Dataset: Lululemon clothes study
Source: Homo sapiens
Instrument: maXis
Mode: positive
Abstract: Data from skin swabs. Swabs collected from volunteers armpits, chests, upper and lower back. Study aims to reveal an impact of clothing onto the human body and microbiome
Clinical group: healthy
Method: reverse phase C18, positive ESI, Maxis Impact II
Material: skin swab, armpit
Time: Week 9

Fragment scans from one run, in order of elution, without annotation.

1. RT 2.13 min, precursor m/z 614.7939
614.790(100),
297.135(31),
609.281(30),
496.697(26),
357.207(23),
612.052(23),
240.175(23),
252.097(23),
141.118(22),
319.160(22),
326.168(22),
436.691(22),
255.119(21),
247.095(21),
265.144(21),
280.167(21),
263.124(20),
594.192(20)

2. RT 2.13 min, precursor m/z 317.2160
317.216(100),
216.120(33),
200.102(30),
167.110(26),
231.148(22),
156.969(21),
197.056(21),
299.179(21),
158.046(20),
171.145(20),
134.025(20),
171.179(20),
263.166(19),
117.071(18),
177.134(18),
195.087(18),
284.161(18),
301.208(18)

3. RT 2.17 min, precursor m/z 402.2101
402.212(100),
202.109(50),
123.122(22),
207.113(21),
166.123(17),
246.075(17),
242.074(16),
242.173(16),
159.074(16),
369.169(15),
141.054(15),
201.059(14),
265.150(14),
321.105(14),
184.071(14),
145.051(13),
188.110(13),
244.120(13)

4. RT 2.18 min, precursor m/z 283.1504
283.150(100),
132.070(23),
269.036(22),
119.086(20),
184.065(19),
208.141(19),
219.137(18),
135.119(17),
184.098(17),
195.020(17),
273.121(17),
139.109(17),
270.085(17),
177.009(16),
213.010(16),
247.110(16),
253.086(16),
237.160(15)

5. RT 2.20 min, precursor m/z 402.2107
402.215(100),
202.105(54),
203.110(15),
184.071(14),
399.005(12),
123.115(10),
162.080(10),
153.059(9),
238.029(9),
285.145(9),
384.176(9),
230.108(8),
145.048(8),
190.063(8),
162.062(7),
182.090(7),
185.088(7),
297.098(7)

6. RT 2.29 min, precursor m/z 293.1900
202.108(100),
293.191(64),
193.141(44),
123.117(40),
102.092(33),
228.121(20),
128.107(16),
162.075(11),
101.023(11),
203.113(11),
145.048(8),
194.143(7),
133.049(7),
167.023(7),
193.233(7),
206.146(7),
241.144(6),
95.085(6)

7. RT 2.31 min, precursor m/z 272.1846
272.186(100),
153.135(11),
171.122(9),
159.077(9),
160.060(9),
184.138(9),
237.111(8),
253.137(8),
202.112(7),
236.162(7),
253.107(7),
256.113(7),
146.096(7),
209.075(7),
253.078(7),
123.078(7),
203.061(7),
253.161(7)

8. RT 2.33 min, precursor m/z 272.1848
272.185(100),
202.107(25),
123.119(15),
203.112(15),
210.096(13),
143.100(13),
258.171(12),
112.088(10),
107.052(10),
171.124(9),
184.098(9),
184.136(9),
210.149(8),
209.113(8),
253.148(8),
112.151(8),
154.058(8),
254.145(8)

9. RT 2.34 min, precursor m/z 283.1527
283.150(100),
151.079(22),
193.040(21),
136.087(20),
109.066(19),
93.068(18),
246.156(18),
247.110(18),
121.105(17),
160.096(17),
255.097(17),
223.043(16),
221.087(15),
225.255(15),
238.121(14),
265.143(14),
125.090(14),
188.075(14)

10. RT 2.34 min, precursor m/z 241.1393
241.141(100),
165.131(29),
223.119(27),
140.152(26),
205.121(24),
179.104(23),
109.993(22),
153.125(21),
205.086(21),
211.939(21),
135.085(21),
164.980(20),
171.106(20),
189.117(19),
155.103(18),
182.139(18),
206.125(18),
81.072(18)

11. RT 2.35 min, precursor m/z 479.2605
251.123(100),
137.059(27),
203.138(26),
150.063(25),
233.096(25),
251.090(25),
410.128(25),
167.068(24),
225.153(24),
332.151(24),
366.133(24),
194.081(23),
248.076(23),
477.178(23),
463.251(22),
115.041(22),
316.115(22),
363.118(22)

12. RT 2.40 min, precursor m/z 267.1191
267.119(100),
216.082(20),
249.143(20),
233.071(19),
191.109(18),
248.105(17),
210.079(16),
139.037(16),
232.886(15),
144.081(15),
175.112(15),
119.084(14),
209.110(14),
231.099(14),
223.060(13),
251.115(13),
115.074(13),
189.136(13)

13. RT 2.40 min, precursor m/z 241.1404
241.139(100),
96.075(23),
161.125(21),
97.066(21),
75.042(19),
177.094(19),
181.087(19),
173.044(19),
132.088(18),
95.086(18),
163.136(18),
103.043(17),
163.078(17),
181.124(17),
111.080(16),
111.036(16),
207.096(16),
223.097(16)

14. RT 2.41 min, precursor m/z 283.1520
283.149(100),
267.121(36),
267.157(30),
123.085(27),
127.038(26),
199.155(24),
223.005(24),
114.095(23),
247.145(22),
169.996(20),
209.121(20),
85.067(20),
219.131(20),
231.136(20),
236.177(20),
201.110(18),
205.123(18),
253.126(18)

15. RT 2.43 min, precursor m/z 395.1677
209.079(100),
210.083(16),
339.169(11),
211.093(10),
178.084(10),
163.095(9),
216.108(9),
104.074(9),
188.146(9),
238.100(9),
167.007(8),
191.031(8),
130.111(8),
153.091(8),
259.159(8),
292.193(8),
201.116(7),
183.062(7)

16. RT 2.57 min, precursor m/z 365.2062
365.208(100),
347.192(16),
139.052(14),
329.190(13),
121.041(11),
123.114(10),
349.200(10),
348.202(9),
245.033(8),
165.066(8),
102.091(7),
143.110(7),
231.118(7),
121.100(7),
107.088(6),
346.198(6),
136.087(6),
184.182(6)

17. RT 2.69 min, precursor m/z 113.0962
113.098(100),
95.086(58),
96.087(21)

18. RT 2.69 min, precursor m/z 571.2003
181.050(100),
343.100(26),
182.056(23),
325.160(19),
267.161(14),
269.160(13),
325.127(12),
338.176(10),
319.116(10),
109.018(9),
199.064(9),
266.147(9),
286.192(9),
325.072(9),
393.151(9),
292.078(9),
395.100(9),
109.066(9)

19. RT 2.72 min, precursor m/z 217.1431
155.069(100),
173.080(90),
111.041(61),
174.071(48),
199.135(32),
113.060(28),
183.086(25),
199.103(25),
201.095(23),
111.080(23),
185.064(22),
191.096(21),
156.072(21),
200.078(21),
131.085(19),
152.072(19),
169.062(19),
129.055(18)

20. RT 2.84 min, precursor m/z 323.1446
323.149(100),
305.135(39),
137.106(31),
172.087(31),
305.098(31),
157.084(30),
121.037(28),
147.094(28),
163.116(28),
109.101(27),
303.095(26),
101.059(25),
139.041(24),
158.996(24),
237.106(24),
263.098(24),
277.168(24),
321.209(24)

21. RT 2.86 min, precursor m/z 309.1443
309.143(100),
211.131(21),
148.030(20),
307.154(18),
191.116(17),
273.201(16),
101.058(16),
204.118(16),
263.157(16),
202.103(15),
145.089(14),
290.141(14),
182.057(14),
190.121(14),
102.055(13),
193.095(13),
189.092(13),
293.185(13)

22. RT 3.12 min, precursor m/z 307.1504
307.152(100),
289.142(13),
169.158(7),
139.074(7),
154.065(6),
298.146(6),
291.162(6),
273.147(6),
143.107(6),
187.112(6),
245.048(6),
81.033(6),
203.078(5),
210.217(5),
92.058(5),
123.118(5),
198.147(5),
121.093(5)

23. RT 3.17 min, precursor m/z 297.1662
297.166(100),
295.162(57),
107.050(54),
281.174(42),
133.066(37),
153.088(33),
281.231(32),
240.086(31),
193.137(30),
286.162(29),
268.083(28),
277.155(28),
173.107(28),
279.168(28),
186.103(27),
219.019(25),
200.989(24),
237.013(24)

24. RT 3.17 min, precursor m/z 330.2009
118.984(100),
279.166(100),
200.081(82),
97.028(74),
149.063(72),
313.091(72),
209.096(70),
223.069(68),
253.125(68),
283.021(66),
296.179(66),
121.067(64),
221.103(64),
275.837(64),
287.130(64),
313.150(64),
113.059(62),
197.059(60)

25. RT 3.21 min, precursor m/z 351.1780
351.176(100),
140.931(30),
137.095(29),
203.124(29),
123.123(27),
273.132(25),
285.082(25),
133.995(24),
153.091(24),
342.137(24),
107.050(23),
217.131(23),
262.138(22),
342.064(22),
230.026(22),
218.109(20),
237.069(20),
329.164(20)

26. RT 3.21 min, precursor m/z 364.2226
230.140(100),
301.211(85),
354.030(82),
104.111(75),
324.257(75),
347.154(75),
319.118(71),
179.072(67),
139.053(65),
252.066(64),
267.119(64),
117.091(62),
252.115(62),
264.104(62),
278.097(62),
325.234(62),
329.135(62),
161.087(60)

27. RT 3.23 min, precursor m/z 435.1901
435.192(100),
139.050(25),
107.049(17),
133.065(4),
108.053(3),
121.040(2),
122.042(2),
191.106(2),
121.064(2),
140.054(2),
391.200(2),
157.063(1),
263.086(1),
430.128(1),
184.081(1),
251.118(1),
419.189(1),
256.151(1)

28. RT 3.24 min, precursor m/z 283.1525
283.149(100),
99.077(36),
95.047(34),
200.064(34),
125.057(33),
238.121(33),
99.053(31),
173.110(30),
131.049(29),
140.098(28),
211.102(28),
145.101(27),
211.174(27),
121.067(26),
230.153(26),
266.172(26),
102.095(25),
129.073(24)

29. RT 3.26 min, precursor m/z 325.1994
325.199(100),
301.077(23),
181.049(22),
137.062(21),
163.073(20),
189.091(17),
121.102(13),
268.109(13),
265.189(12),
95.084(12),
127.058(12),
184.084(12),
109.068(12),
211.000(12),
106.071(11),
309.173(11),
188.083(11),
267.063(11)

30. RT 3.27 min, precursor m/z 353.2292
353.228(100),
351.176(34),
248.113(31),
212.168(29),
334.192(29),
351.213(28),
175.099(27),
109.032(27),
191.082(26),
197.083(26),
267.089(26),
289.181(26),
167.105(24),
251.020(24),
127.077(23),
199.099(23),
223.137(23),
233.117(23)

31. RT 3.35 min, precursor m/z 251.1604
251.161(100),
205.149(12),
133.104(11),
125.057(11),
121.039(10),
177.150(10),
159.081(9),
175.073(9),
232.168(9),
147.075(8),
177.054(8),
189.114(8),
175.112(8),
233.199(8),
240.092(8),
242.099(6),
217.075(6),
233.138(6)

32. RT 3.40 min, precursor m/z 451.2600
249.138(100),
449.256(73),
235.144(58),
299.144(58),
116.035(55),
255.196(55),
433.257(55),
218.106(54),
275.135(53),
448.927(53),
289.141(50),
326.873(50),
213.039(46),
221.048(46),
297.136(46),
225.117(45),
319.138(45),
419.208(45)

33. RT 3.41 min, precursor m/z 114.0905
114.092(100),
96.071(17)

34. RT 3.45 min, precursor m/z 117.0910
117.091(100),
89.059(30)

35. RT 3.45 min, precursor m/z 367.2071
367.206(100),
365.190(43),
349.199(30),
149.132(23),
251.123(23),
239.136(18),
241.154(18),
307.143(17),
322.134(17),
248.128(16),
211.078(16),
85.041(15),
149.081(15),
222.121(15),
93.072(14),
118.092(14),
213.103(14),
350.210(14)

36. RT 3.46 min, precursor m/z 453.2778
453.284(100),
451.234(40),
451.265(31),
121.065(23),
283.107(21),
240.135(20),
435.271(20),
451.188(20),
193.125(19),
379.134(19),
125.095(19),
415.244(18),
372.121(17),
139.074(17),
247.129(17),
389.184(17),
433.256(17),
447.135(17)

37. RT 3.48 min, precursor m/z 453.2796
453.284(100),
451.231(44),
451.263(40),
381.223(16),
335.134(15),
237.148(15),
146.052(15),
321.180(14),
386.252(14),
86.043(14),
251.123(14),
257.159(14),
359.182(14),
399.160(14),
193.087(13),
265.069(13),
393.179(13),
325.111(13)

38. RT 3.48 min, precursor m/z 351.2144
351.210(100),
217.145(37),
183.094(28),
240.095(27),
93.097(25),
283.161(24),
221.116(23),
349.160(23),
189.128(22),
247.063(22),
349.197(22),
189.150(21),
193.139(21),
290.171(20),
293.184(20),
278.237(19),
167.074(18),
203.149(18)

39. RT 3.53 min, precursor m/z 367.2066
367.209(100),
195.098(76),
365.241(48),
365.198(40),
178.084(35),
183.124(33),
300.144(32),
358.774(32),
365.153(31),
177.104(30),
198.091(30),
159.119(29),
322.238(29),
352.230(29),
137.099(28),
205.086(27),
359.121(27),
139.077(26)

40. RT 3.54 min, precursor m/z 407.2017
407.202(100),
123.078(47),
391.212(43),
294.106(38),
387.190(35),
253.151(34),
343.080(34),
387.705(34),
170.123(33),
232.072(33),
232.112(33),
298.139(33),
248.105(32),
373.236(31),
165.093(30),
192.130(30),
209.081(30),
389.206(30)

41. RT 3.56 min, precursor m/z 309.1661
309.167(100),
247.084(32),
292.224(29),
230.189(25),
137.104(23),
179.047(23),
189.089(23),
165.131(22),
225.105(22),
218.059(21),
179.077(21),
307.152(21),
203.152(20),
274.157(20),
97.066(20),
293.177(20),
111.069(19),
171.093(19)

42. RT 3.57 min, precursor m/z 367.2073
367.209(100),
365.197(58),
365.154(46),
125.064(44),
249.118(38),
349.203(37),
198.195(34),
194.048(29),
349.175(29),
137.097(28),
173.099(28),
209.114(27),
99.043(27),
123.087(27),
249.152(27),
309.052(27),
173.131(26),
201.133(25)

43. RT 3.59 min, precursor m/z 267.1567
267.156(100),
249.148(29),
215.193(21),
144.014(20),
260.125(19),
143.036(19),
192.081(19),
125.110(18),
133.102(18),
185.055(18),
111.084(18),
179.109(18),
176.157(17),
251.129(16),
221.066(16),
237.105(16),
131.046(15),
123.041(15)

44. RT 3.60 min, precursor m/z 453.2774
453.279(100),
451.261(65),
265.147(18),
435.259(18),
365.177(14),
173.076(13),
337.244(13),
417.302(13),
125.095(12),
218.159(12),
225.087(12),
370.651(12),
208.075(12),
328.943(12),
433.235(12),
104.105(11),
189.114(11),
228.163(11)

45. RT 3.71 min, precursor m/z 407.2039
407.208(100),
373.186(56),
405.254(29),
150.065(26),
233.112(25),
371.180(25),
143.109(24),
113.057(24),
119.081(24),
291.118(24),
309.150(24),
374.244(24),
155.128(23),
297.177(23),
309.185(23),
187.093(22),
267.127(22),
360.201(22)

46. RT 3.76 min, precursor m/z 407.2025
407.204(100),
123.083(38),
405.202(34),
199.144(30),
238.115(30),
153.096(29),
165.047(29),
191.086(29),
93.072(25),
162.950(25),
179.130(25),
390.215(25),
405.315(25),
137.094(24),
183.048(24),
208.069(24),
227.103(24),
234.064(24)

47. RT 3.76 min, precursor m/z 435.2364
435.238(100),
207.102(64),
383.147(46),
433.226(39),
418.201(37),
433.265(35),
85.063(32),
416.242(32),
185.126(31),
188.061(31),
427.016(31),
363.229(30),
167.071(29),
291.186(29),
294.079(29),
97.011(28),
159.123(28),
166.128(28)

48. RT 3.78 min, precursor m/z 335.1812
335.183(100),
319.168(55),
95.049(35),
186.038(35),
171.041(34),
293.195(34),
135.078(32),
163.113(32),
96.052(31),
202.086(30),
274.140(30),
136.927(29),
163.073(29),
167.072(29),
181.135(29),
223.031(27),
169.083(26),
181.044(26)

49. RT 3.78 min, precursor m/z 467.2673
467.270(100),
447.247(37),
123.078(30),
181.055(29),
465.243(29),
139.047(25),
345.198(25),
309.168(24),
191.124(23),
197.126(23),
121.040(22),
350.766(21),
85.067(21),
264.165(20),
159.114(20),
181.095(20),
108.057(19),
194.065(18)

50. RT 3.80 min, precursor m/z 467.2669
467.272(100),
465.248(20),
227.123(14),
149.096(14),
139.051(13),
308.191(12),
161.057(12),
363.212(10),
125.097(10),
465.224(10),
95.088(10),
182.182(10),
258.144(10),
299.192(10),
391.171(10),
164.137(9),
190.088(9),
279.181(9)

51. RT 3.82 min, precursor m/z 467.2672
467.272(100),
139.051(28),
449.265(24),
465.262(20),
447.244(12),
267.158(12),
169.101(11),
433.258(10),
465.224(10),
193.120(9),
301.149(9),
402.229(9),
113.100(9),
465.321(9),
137.022(8),
290.145(8),
446.311(8),
195.112(8)

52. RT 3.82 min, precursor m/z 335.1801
335.184(100),
115.077(15),
97.066(14),
193.086(14),
165.111(14),
233.111(13),
319.230(13),
234.152(12),
167.082(12),
249.143(12),
179.071(12),
167.102(11),
278.140(11),
301.149(11),
101.059(10),
237.114(10),
176.073(9),
287.892(9)

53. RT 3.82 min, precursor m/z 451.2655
451.266(100),
449.242(56),
397.222(36),
449.209(34),
335.217(28),
111.052(27),
123.114(24),
157.143(24),
432.164(24),
162.069(23),
235.092(22),
152.109(22),
189.111(22),
137.060(21),
233.108(21),
177.097(20),
183.094(20),
213.149(20)

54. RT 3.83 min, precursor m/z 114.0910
114.092(100),
95.086(18)

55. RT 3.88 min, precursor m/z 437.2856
437.290(100),
435.238(74),
392.224(51),
435.261(51),
319.164(36),
197.084(33),
225.105(33),
104.105(31),
251.161(31),
273.148(31),
320.153(30),
289.880(29),
339.196(29),
242.096(28),
268.155(28),
213.118(27),
225.159(27),
401.128(27)

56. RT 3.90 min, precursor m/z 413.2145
413.212(100),
172.084(21),
176.073(18),
99.043(16),
396.269(16),
147.113(16),
293.213(16),
125.097(15),
365.215(15),
267.115(14),
397.230(14),
133.104(14),
271.167(14),
352.173(14),
109.057(14),
255.173(14),
398.019(14),
411.262(14)

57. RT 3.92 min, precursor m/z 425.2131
425.216(100),
95.053(45),
423.194(40),
99.085(30),
189.117(26),
209.118(25),
135.043(24),
230.150(24),
201.062(23),
277.098(23),
148.112(22),
172.121(22),
328.177(22),
186.097(22),
217.133(22),
185.104(21),
252.166(21),
374.210(21)

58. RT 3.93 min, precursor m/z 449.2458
447.250(100),
449.251(95),
269.213(87),
251.200(61),
139.053(42),
252.206(41),
431.240(38),
179.043(36),
284.127(31),
165.134(30),
270.216(28),
357.041(28),
446.399(28),
146.093(27),
171.145(27),
133.104(26),
199.062(26),
341.720(26)

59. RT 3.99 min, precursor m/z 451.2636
449.251(100),
189.106(58),
251.156(56),
173.122(51),
239.084(51),
248.047(41),
335.185(41),
393.218(41),
139.046(39),
336.193(38),
418.234(38),
225.162(37),
113.095(35),
268.781(35),
249.178(34),
351.184(34),
395.259(34),
416.257(34)

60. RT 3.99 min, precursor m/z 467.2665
467.263(100),
465.282(72),
251.128(53),
465.250(51),
449.251(48),
183.113(35),
367.205(31),
290.185(31),
371.229(31),
448.291(30),
95.049(29),
123.039(29),
217.155(29),
163.032(28),
139.046(28),
432.274(28),
251.096(27),
290.056(26)

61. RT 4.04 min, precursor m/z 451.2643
451.268(100),
449.253(43),
335.184(42),
209.090(22),
377.197(20),
245.137(18),
251.125(17),
336.188(16),
431.263(16),
271.164(15),
292.156(14),
247.161(14),
404.285(13),
241.136(13),
123.078(12),
203.092(12),
267.129(11),
350.205(11)

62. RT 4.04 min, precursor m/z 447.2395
335.187(100),
411.268(83),
429.249(81),
261.112(61),
277.112(56),
125.099(55),
393.257(53),
445.233(53),
150.080(52),
413.221(51),
167.100(49),
283.151(49),
89.107(48),
432.266(48),
193.125(47),
237.179(47),
123.079(44),
329.167(41)

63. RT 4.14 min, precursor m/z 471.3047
471.308(100),
277.216(44),
145.103(41),
102.092(33),
121.104(30),
261.111(30),
295.230(29),
309.217(20),
469.237(20),
189.128(18),
216.085(18),
278.217(18),
93.072(17),
194.137(16),
403.157(16),
125.102(16),
187.147(15),
204.135(15)

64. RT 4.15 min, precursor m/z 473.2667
473.268(100),
471.307(49),
277.217(33),
102.089(17),
231.127(17),
380.230(17),
456.243(16),
278.220(15),
439.231(15),
295.226(14),
91.052(13),
95.054(13),
227.142(13),
259.206(13),
241.151(12),
161.132(12),
175.147(12),
245.133(12)

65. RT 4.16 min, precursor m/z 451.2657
451.263(100),
449.245(36),
408.050(11),
393.220(10),
239.140(10),
309.189(10),
334.143(10),
227.091(9),
422.169(9),
142.125(9),
433.251(9),
239.192(9),
338.170(9),
355.695(9),
449.340(9),
163.022(8),
432.300(8),
95.048(8)

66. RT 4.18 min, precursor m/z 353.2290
353.229(100),
337.230(34),
351.222(28),
167.108(26),
187.150(26),
191.075(26),
85.063(25),
133.097(24),
185.091(24),
279.064(24),
291.227(24),
165.129(23),
169.085(23),
173.118(23),
308.193(23),
249.156(22),
274.179(22),
307.185(22)

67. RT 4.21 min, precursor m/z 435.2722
435.271(100),
433.220(27),
242.142(25),
167.077(23),
354.187(21),
109.061(20),
269.984(20),
329.087(20),
389.031(19),
400.095(19),
99.045(19),
139.055(19),
423.778(19),
433.251(19),
167.107(18),
176.091(18),
256.141(18),
291.193(18)

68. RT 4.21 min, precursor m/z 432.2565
417.242(100),
417.257(73),
229.081(70),
335.179(63),
395.264(63),
137.106(56),
391.202(56),
149.093(54),
243.057(54),
273.180(54),
192.149(52),
230.101(52),
239.121(52),
368.121(51),
251.020(49),
181.092(48),
406.771(48),
413.203(48)

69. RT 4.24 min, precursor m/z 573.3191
573.318(100),
571.324(38),
371.214(28),
171.114(20),
202.104(14),
303.230(14),
337.205(12),
556.340(10),
324.212(10),
205.052(10),
162.022(9),
377.275(9),
266.149(9),
372.232(9),
187.147(8),
256.208(8),
494.732(8),
137.099(8)

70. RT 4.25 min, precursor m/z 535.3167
535.320(100),
291.159(62),
533.271(53),
533.306(51),
421.261(36),
143.105(35),
364.238(34),
252.125(30),
260.221(30),
470.985(30),
175.075(27),
337.104(27),
405.098(27),
163.072(26),
225.135(26),
229.115(26),
355.132(26),
164.150(25)

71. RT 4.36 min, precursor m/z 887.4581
455.226(100),
456.232(27),
401.208(24),
457.230(20),
304.121(18),
545.336(18),
177.126(17),
207.068(17),
385.121(17),
883.449(17),
374.221(17),
669.733(16),
303.108(15),
371.142(15),
471.189(15),
245.136(15),
563.156(15),
183.099(15)

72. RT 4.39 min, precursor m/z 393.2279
393.224(100),
109.072(40),
391.201(39),
277.148(37),
331.157(37),
162.021(35),
233.118(34),
245.070(34),
239.173(32),
306.160(31),
134.103(30),
191.069(30),
266.143(30),
169.090(29),
173.128(29),
125.094(28),
295.224(28),
187.098(28)

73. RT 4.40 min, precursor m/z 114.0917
114.092(100),
96.079(33)

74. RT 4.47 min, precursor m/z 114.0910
114.092(100)
